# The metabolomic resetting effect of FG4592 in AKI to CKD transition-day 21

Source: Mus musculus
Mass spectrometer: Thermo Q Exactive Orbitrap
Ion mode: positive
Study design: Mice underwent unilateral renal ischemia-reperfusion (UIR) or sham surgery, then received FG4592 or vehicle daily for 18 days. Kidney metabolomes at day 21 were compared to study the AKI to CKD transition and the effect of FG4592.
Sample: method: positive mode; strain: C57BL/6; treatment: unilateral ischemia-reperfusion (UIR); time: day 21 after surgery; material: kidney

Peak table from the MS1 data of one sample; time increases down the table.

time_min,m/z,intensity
7.15,200.2,2.1e5
7.17,431.2,2.0e6
7.17,102.1,2.0e6
7.17,431.0,1.9e6
7.17,538.8,1.5e6
7.17,538.5,1.4e6
7.17,180.1,1.3e6
7.17,120.1,1.1e6
7.17,539.0,9.4e5
7.17,391.3,7.7e5
7.17,281.2,3.8e5
7.20,114.1,2.2e6
7.20,171.1,2.2e6
7.20,116.1,1.4e6
7.20,127.0,1.1e6
7.20,128.1,9.9e5
7.20,197.1,4.2e5
7.23,160.1,3.8e6
7.23,324.2,1.9e6
7.23,151.1,4.4e5
7.23,256.2,3.4e5
7.23,155.2,3.2e5
7.23,186.1,2.9e5
7.23,288.7,2.1e5
7.25,128.1,8.8e5
7.25,275.1,5.6e5
7.28,300.2,1.9e6
7.28,599.4,1.4e6
7.28,167.0,6.4e5
7.28,300.7,6.3e5
7.28,130.2,4.2e5
7.28,221.2,3.2e5
7.28,137.1,2.1e5
7.28,125.1,2.0e5
7.30,205.1,2.3e6
7.30,90.5,7.4e5
7.30,126.1,5.4e5
7.30,110.5,2.8e5
7.30,265.2,2.7e5
7.30,185.1,2.0e5
7.33,320.7,3.3e6
7.33,113.0,1.7e6
7.33,123.1,1.4e6
7.33,222.1,1.3e6
7.33,127.0,1.2e6
7.33,294.9,1.1e6
7.33,144.1,9.2e5
7.33,202.2,9.1e5
7.33,167.0,6.0e5
7.33,111.1,5.7e5
7.33,223.1,4.7e5
7.33,243.1,3.9e5
7.33,129.1,3.4e5
7.33,184.1,2.8e5
7.33,169.1,2.2e5
7.35,137.0,3.1e6
7.35,155.0,2.1e6
7.35,116.1,1.5e6
7.35,117.1,8.0e5
7.35,144.1,5.8e5
7.35,107.1,5.7e5
7.35,114.1,5.0e5
7.35,174.1,4.5e5
7.35,234.1,4.4e5
7.35,152.1,2.5e5
7.35,112.0,2.3e5
7.35,99.1,2.2e5
7.38,208.1,5.6e5
7.38,150.1,5.0e5
7.38,162.1,4.5e5
7.38,146.1,3.3e5
7.41,205.1,2.2e6
7.41,234.1,1.0e6
7.41,167.0,6.5e5
7.41,127.1,5.9e5
7.41,172.1,5.0e5
7.41,156.0,4.4e5
7.41,133.1,3.0e5
7.41,204.1,2.9e5
7.41,141.1,2.4e5
7.43,245.1,9.3e5
7.43,268.2,8.9e5
7.43,223.2,8.6e5
7.43,217.1,8.5e5
7.43,224.1,7.3e5
7.43,129.1,4.3e5
7.43,224.0,3.9e5
7.43,146.1,3.4e5
7.43,158.1,2.2e5
7.43,204.1,2.0e5
7.46,171.1,2.0e6
7.46,144.1,9.1e5
7.46,194.1,7.5e5
7.46,132.1,4.2e5
7.46,256.2,4.1e5
7.46,156.1,3.3e5
7.46,84.1,2.5e5
7.46,179.1,2.1e5
7.48,188.9,3.9e6
7.48,190.9,3.6e6
